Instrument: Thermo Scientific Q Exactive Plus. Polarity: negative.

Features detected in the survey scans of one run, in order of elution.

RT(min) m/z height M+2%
8.44 486.2533 1.7e5 -
8.44 244.9571 1.0e5 -
8.44 313.0121 1.0e5 -
8.44 432.1926 8.8e4 -
8.46 159.0063 2.1e5 -
8.46 457.0520 2.1e5 -
8.46 893.5001 9.5e4 -
8.46 382.0156 9.4e4 -
8.46 327.9676 8.7e5 -
8.46 467.0070 4.4e5 27
8.46 391.9713 1.9e5 23
8.46 515.2037 1.3e5 -
8.46 288.9083 1.1e5 -
8.46 244.0228 1.0e5 -
8.46 259.1090 1.0e5 -
8.46 350.9573 9.1e4 -
8.47 273.0406 1.4e5 -
8.48 205.0118 5.8e5 -
8.48 261.8893 3.4e5 -
8.48 281.9469 2.9e5 -
8.48 187.8612 2.9e5 -
8.48 189.8583 1.9e5 -
8.48 958.5529 1.4e5 -
8.48 284.8955 1.0e5 -
8.48 535.3756 9.1e4 -
8.48 210.8675 2.3e5 -
8.49 1079.6071 1.1e5 34
8.49 308.1196 1.1e5 -
8.50 733.3929 1.0e5 -
8.51 911.5599 3.9e5 16
8.51 1004.5889 1.6e5 17
8.51 197.8081 1.3e5 -
8.51 218.8173 1.1e5 -
8.51 220.8143 1.0e5 -
8.52 253.0648 1.5e5 -
8.53 375.1450 2.0e5 -
8.54 288.6198 1.4e5 -
8.54 349.0025 1.9e5 -
8.56 1001.5785 2.2e5 16
8.57 445.1906 2.0e5 -
8.58 344.0272 1.2e5 12
8.60 429.1769 4.5e5 3
8.60 399.1300 2.2e5 -
8.60 466.2350 1.1e5 -
8.62 332.1409 5.8e5 7
8.63 484.2095 1.4e5 -
8.63 243.1241 9.7e4 -
8.64 475.1826 5.5e5 5
8.64 955.5713 2.6e5 16
8.64 443.1750 1.9e5 -
8.64 1048.6177 1.2e5 16
8.64 361.1299 1.1e5 -
8.65 390.2403 1.1e5 -
8.66 146.9661 6.2e5 -
8.67 343.0861 5.0e5 4
8.67 255.1144 5.0e5 -
8.68 347.1617 5.3e5 -
8.68 605.2986 1.8e5 7
8.68 1045.6065 1.8e5 -
8.68 200.1296 9.1e4 -
8.70 413.2008 3.2e5 3
8.71 315.1356 1.7e5 -
8.71 489.1619 9.4e4 -
8.73 199.0978 3.5e5 -
8.73 1046.6100 9.2e4 -
8.75 385.1386 3.1e5 -
8.75 466.2350 1.8e5 -
8.75 635.3091 1.3e5 17
8.75 353.1278 1.2e5 30
8.75 1092.6246 1.2e5 21
8.75 155.1079 9.8e4 -
8.75 339.1327 9.6e4 -
8.75 999.5990 2.9e5 16
8.75 402.1674 2.4e5 -
8.77 257.1664 2.2e5 -
8.77 605.2983 2.1e5 8
8.77 365.1721 2.0e5 -
8.77 348.1656 1.0e5 -
8.77 301.1562 9.1e4 -
8.77 429.1955 8.6e4 -
8.78 319.1667 3.1e5 -
8.79 146.9661 5.6e5 -
8.79 257.1399 1.7e5 -
8.79 426.1961 1.1e5 -
8.80 459.1701 2.7e5 -
8.80 1089.6138 1.5e5 20
8.80 229.0814 9.1e4 -
8.82 296.6173 3.7e5 -
8.83 112.9857 1.1e6 -
8.83 473.2033 3.9e5 4
8.84 257.1299 1.0e6 2
8.84 514.2848 8.3e5 4
8.84 331.1303 7.1e5 2
8.84 255.1143 3.3e5 -
8.84 443.1564 1.9e5 -
8.84 301.1197 1.0e5 -
8.87 381.0289 8.6e5 4
8.87 519.2088 8.0e5 5
8.87 443.1750 2.7e5 -
8.87 1136.6517 8.8e4 22
8.87 1043.6271 2.1e5 17
8.87 319.1303 9.0e4 -
8.88 364.9976 1.4e5 -
8.90 486.2151 3.0e5 7
8.90 315.1356 2.6e5 -
8.90 200.1295 2.1e5 -
8.91 146.9661 6.0e5 -
8.91 359.2080 1.0e5 -
8.92 541.2663 1.3e5 -
8.93 243.1241 3.1e5 -
8.93 533.1883 9.4e4 -
8.94 319.1667 3.6e5 -
8.94 257.1664 1.9e5 -
8.94 365.1721 1.7e5 -
8.95 179.0352 3.7e5 -
8.95 1133.6409 1.4e5 -
8.96 351.1065 9.7e4 -
8.98 146.9661 5.8e5 -
8.98 416.1984 3.7e5 4
8.98 1087.6344 1.8e5 16
8.98 659.3051 1.8e5 8
8.99 411.2393 1.7e5 -
9.00 313.1199 1.1e5 13
9.00 333.1461 4.6e5 -
9.00 239.0858 1.3e5 -
9.01 517.2295 3.5e5 -
9.03 116.9286 3.7e5 -
9.03 385.1385 3.4e5 -
9.03 402.1674 2.3e5 -
9.03 350.1742 1.9e5 -
9.03 635.3092 1.2e5 -
9.03 353.1279 1.1e5 33
9.03 339.1327 1.0e5 -
9.03 174.0563 9.9e4 -
9.03 402.1286 8.7e4 -
9.04 487.1827 1.7e5 -
9.04 501.2171 1.3e5 -
9.05 453.0866 1.6e5 -
9.06 563.2351 1.1e6 7
9.06 377.0705 3.0e5 5
9.06 439.0710 1.6e5 -
9.06 447.2063 1.1e5 -
9.06 1177.6682 1.1e5 -
9.06 223.0288 1.1e5 -
9.06 580.2253 9.2e4 -
9.08 1131.6621 1.6e5 18
9.09 357.1019 5.4e5 3
9.10 255.1144 6.3e5 2
9.11 299.1043 9.7e4 -
9.12 331.1305 4.3e5 2
9.13 577.2144 8.8e4 -
9.13 146.9662 5.9e5 -
9.15 487.2376 3.6e5 3
9.15 637.2885 1.5e5 -
9.16 631.2777 1.5e5 9
9.16 446.2089 8.9e4 -
9.17 416.1984 3.8e5 4
9.17 369.0554 2.4e5 4
9.19 253.0510 4.0e5 -
9.19 514.2849 3.7e5 -
9.19 466.2928 1.1e5 -
9.19 1175.6887 1.0e5 19
9.19 307.0650 8.8e4 -
9.19 561.2557 3.1e5 7
9.19 162.0232 1.7e5 -
9.19 398.1646 1.1e5 -
9.21 159.1029 1.8e5 -
9.21 146.9661 5.9e5 -
9.21 606.3305 3.3e5 9
9.21 308.1199 1.9e5 -
9.23 281.1035 6.6e5 2
9.23 116.9287 3.5e5 -
9.23 453.0868 1.8e5 -
9.23 531.2091 1.5e5 -
9.24 624.2517 1.3e5 -
9.24 464.0997 2.4e5 8
9.24 350.0132 2.3e5 -
9.26 445.1909 1.1e5 -
9.27 465.1984 1.7e5 -
9.28 431.2116 2.2e5 -
9.28 429.1958 1.4e5 -
9.29 301.1451 1.4e5 -
9.30 500.2696 7.4e5 3
9.30 186.0564 1.4e5 -
9.30 282.1352 9.0e4 -
9.32 375.1455 1.4e5 -
9.32 542.2439 1.2e5 -
9.34 101.9810 1.2e5 -
9.34 129.9759 9.6e4 -
9.35 605.2824 2.7e5 6
9.35 160.8422 8.8e4 -
9.36 606.3306 1.6e5 -
9.37 257.0825 1.6e5 -
9.38 387.1089 1.6e5 -
9.38 514.2853 1.5e5 -
9.39 637.2891 1.3e5 -
9.39 146.9662 5.9e5 -
9.39 319.1192 1.9e5 -
9.39 575.2353 1.5e5 7
9.39 668.2780 1.2e5 8
9.39 544.2596 1.2e5 -
9.39 653.2946 1.0e5 -
9.39 587.2886 9.9e4 -
9.41 275.0931 1.8e5 -
9.41 229.0874 1.4e5 -
9.43 213.1136 1.0e5 -
9.44 445.1907 1.7e5 -
9.44 764.3744 1.4e5 15
9.45 234.1139 3.5e5 -
9.46 193.0872 1.8e5 -
9.46 503.2329 1.3e5 -
9.46 665.2674 9.6e4 -
9.46 611.2854 5.5e5 8
9.46 313.1198 9.3e4 -
9.46 658.2942 9.2e4 -
9.48 625.2804 2.7e5 36
9.48 241.1085 1.3e5 -
9.48 734.2258 9.8e4 -
9.49 674.3198 2.7e5 10
9.49 689.2281 2.4e5 21
9.49 131.0715 1.6e5 -
9.49 267.1242 1.1e5 -
9.49 147.3275 9.7e4 -
9.49 201.1135 5.8e5 -
9.49 657.2906 2.6e5 -
9.49 293.0493 2.4e5 -
9.49 648.2858 1.1e5 -
9.50 649.3088 2.5e5 8
9.50 530.2799 2.0e5 -
9.51 674.2813 1.6e5 8
9.51 568.3357 1.3e5 -
9.52 512.2693 4.8e5 -
9.52 116.9286 3.5e5 -
9.54 712.3044 1.2e5 12
9.54 444.2973 1.2e5 -
9.54 587.2884 9.1e4 -
9.54 146.9662 5.6e5 -
9.54 352.0866 1.9e5 -
9.54 301.2025 1.1e5 -
9.55 619.2614 1.4e5 8
9.57 317.1511 2.3e5 -
9.57 623.3093 8.8e4 9
9.60 530.2801 1.8e5 -
9.61 446.2091 1.0e5 -
9.62 328.1883 1.4e5 -
9.63 498.1712 5.8e5 4
9.63 499.3283 2.2e5 6
9.63 693.3346 2.2e5 9
9.63 529.3391 9.8e4 -
9.64 273.1713 2.1e5 -
9.65 413.2551 1.8e5 -
9.66 213.1137 1.7e5 -
9.67 756.3525 9.9e4 -
9.68 229.1449 2.1e5 -
9.69 536.3236 1.1e5 -
9.69 146.9662 5.4e5 -
9.69 288.6201 2.3e5 -
9.69 663.2878 1.2e5 -
9.69 469.2812 9.5e4 -
9.70 301.2025 1.1e5 -
9.74 359.1143 2.1e5 -
9.74 527.3233 1.5e5 -
9.76 413.2552 1.3e5 -
9.76 737.3611 1.8e5 8
9.77 146.9662 5.3e5 -
9.77 498.1712 5.0e5 3
9.78 213.1137 2.1e5 -
9.78 347.1618 1.1e5 -
9.78 149.0610 1.0e5 -
9.79 446.2090 1.1e5 -
9.80 783.3893 9.8e5 11
9.80 513.3440 2.4e5 -
9.80 453.2865 1.6e5 -
9.81 295.1556 9.2e4 -
9.82 452.3025 5.0e5 5
9.82 464.3024 2.8e5 7
9.82 604.3150 1.9e5 8
9.82 499.3286 1.4e5 -
9.82 587.2888 1.0e5 -
9.82 323.0569 8.7e4 12
9.83 445.1909 1.4e5 -
9.83 707.3145 9.3e4 -
9.84 413.2552 4.3e5 4
9.85 485.2224 1.3e5 -
9.86 662.3207 1.3e5 11
9.86 420.2149 1.1e5 -
9.86 271.1094 1.4e5 -
9.86 413.2012 9.9e4 -
9.87 781.4102 1.6e5 -
9.88 442.1912 4.0e5 -
9.88 283.1193 2.6e5 -
9.90 423.2759 7.0e5 5
9.90 277.1087 2.0e5 -
9.90 513.3442 1.4e5 -
9.91 827.4171 9.0e5 12
9.91 468.2147 4.2e5 5
9.93 498.1713 5.1e5 2
9.93 116.9287 3.6e5 -
9.93 213.1138 1.1e5 -
9.94 619.3144 2.1e5 9
9.94 279.6148 1.4e5 -
9.95 317.1511 4.0e5 3
9.95 623.3095 2.3e5 9
9.95 751.3623 9.3e4 -
9.95 200.1296 1.7e5 -
9.97 544.3402 1.7e5 -
9.98 178.9782 1.1e5 -
9.99 418.1912 3.5e5 3
9.99 412.1807 1.4e5 -
9.99 825.4380 1.3e5 -
10.00 146.9662 5.2e5 -
10.00 451.2709 1.3e5 -
10.01 443.1753 9.8e4 -
10.02 411.2396 5.1e5 4
10.03 871.4701 8.1e5 14
10.03 347.1620 1.3e5 -
10.04 513.3442 3.5e5 5
10.04 604.3153 1.2e5 -
10.04 273.1714 1.2e5 -
10.06 535.3762 4.5e5 6
10.06 468.2147 4.0e5 6
10.06 547.3876 1.1e5 -
10.07 485.2222 2.8e5 -
10.07 544.2594 1.9e5 -
10.09 469.2812 7.2e5 -
10.09 487.2378 5.1e5 3
10.09 423.2757 3.0e5 -
10.10 869.4905 1.1e5 -
10.10 89.0245 6.6e5 -
10.10 429.1956 1.1e5 -
10.12 285.1711 2.5e5 -
10.13 492.2971 1.1e6 6
10.13 915.4981 7.7e5 14
10.13 443.2573 6.2e5 26
10.13 116.9287 5.1e5 -
10.13 837.5990 4.4e5 19
10.13 492.2586 4.3e5 -
10.13 552.2030 1.8e5 -
10.13 514.2792 1.7e5 12
10.13 553.2101 1.6e5 42
10.13 90.6212 1.4e5 -
10.13 96.9602 1.2e5 -
10.13 507.2057 1.2e5 -
10.13 84.0092 1.2e5 -
10.13 932.4898 1.0e5 -
10.13 543.2555 1.0e5 -
10.13 604.3144 9.3e4 -
10.14 421.0604 4.4e5 -
10.14 536.3235 1.1e5 -
10.15 257.0824 2.5e5 -
10.15 473.2219 8.9e4 -
10.15 450.2978 8.6e4 -
10.15 255.1507 1.2e5 -
10.17 341.1974 1.1e5 -
10.17 281.0887 3.7e5 8
10.19 563.3820 7.0e5 7
10.19 551.2693 1.8e5 -
10.19 428.2294 1.4e5 -
10.19 450.2503 8.6e4 -
10.20 592.3977 8.8e4 -
10.22 959.5094 6.3e5 15
10.23 146.9662 5.5e5 -
10.25 89.0245 6.3e5 -
10.25 381.2290 1.6e5 -
10.26 387.1151 8.3e5 -
10.26 190.9288 5.2e5 -
10.26 146.9389 3.1e5 -
10.26 404.1052 2.2e5 -
10.26 513.3444 1.5e5 6
10.26 207.9190 1.1e5 -
10.26 426.1262 8.9e4 -
10.27 450.2982 1.3e5 -
10.29 511.3286 9.0e4 -
10.30 1003.5371 5.3e5 18
10.30 146.9662 5.1e5 -
10.31 116.9287 3.8e5 -
10.31 421.2602 2.8e5 -
10.31 467.2656 2.3e5 -
10.31 429.1958 1.3e5 -
10.32 539.3234 9.4e4 -
10.34 498.2902 3.6e5 -
10.34 434.2091 1.5e5 -
10.34 535.3761 1.5e5 -
10.34 396.1491 1.4e5 -
10.37 431.1387 3.2e5 -
10.38 293.1036 3.6e5 -
10.40 1047.5649 4.4e5 17
10.40 272.1297 4.1e5 -
10.40 146.9662 5.1e5 -
10.40 413.2009 9.4e4 -
10.41 484.2745 3.0e5 7
10.42 269.1763 2.5e5 -
10.42 381.2288 1.1e5 -
10.43 526.2488 1.1e5 -
10.44 225.1137 1.0e5 -
10.44 313.1299 1.4e5 -
10.47 1091.5726 3.7e5 21
10.47 343.2133 1.9e5 -
10.49 299.1407 1.9e5 -
10.49 317.1513 1.7e5 -
